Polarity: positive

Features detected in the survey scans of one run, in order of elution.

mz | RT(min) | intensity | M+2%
827.926 | 2.61 | 4.7e3 | -
710.365 | 2.61 | 4.2e3 | -
621.448 | 2.61 | 2.8e3 | -
448.192 | 2.61 | 8.2e3 | -
828.423 | 2.61 | 4.0e3 | -
171.098 | 2.61 | 2.9e3 | -
709.651 | 2.61 | 2.9e3 | -
671.773 | 2.61 | 2.8e3 | -
621.322 | 2.61 | 2.5e3 | -
621.203 | 2.61 | 2.3e3 | -
516.291 | 2.62 | 3.8e3 | -
236.070 | 2.62 | 5.8e3 | -
218.977 | 2.62 | 4.8e3 | -
236.999 | 2.63 | 4.8e3 | -
442.590 | 2.63 | 3.7e3 | -
111.011 | 2.63 | 2.7e3 | -
177.137 | 2.63 | 4.0e3 | -
278.024 | 2.63 | 3.0e3 | -
186.031 | 2.64 | 2.4e3 | -
245.914 | 2.64 | 2.4e3 | -
145.002 | 2.65 | 2.6e3 | -
371.226 | 2.66 | 1.2e4 | -
362.238 | 2.66 | 4.8e3 | -
236.070 | 2.67 | 5.5e3 | -
256.958 | 2.67 | 3.5e3 | -
409.181 | 2.67 | 2.7e3 | -
272.933 | 2.67 | 1.0e4 | -
255.942 | 2.68 | 1.7e4 | -
302.926 | 2.68 | 3.2e3 | -
216.086 | 2.68 | 2.9e3 | -
336.191 | 2.69 | 6.0e3 | -
271.913 | 2.69 | 2.7e3 | -
543.616 | 2.69 | 1.1e4 | -
417.451 | 2.69 | 3.4e3 | -
215.125 | 2.70 | 1.4e4 | -
301.072 | 2.70 | 2.8e3 | -
249.918 | 2.70 | 2.7e3 | -
126.990 | 2.70 | 5.8e3 | -
274.965 | 2.70 | 3.1e3 | -
319.168 | 2.70 | 2.9e3 | -
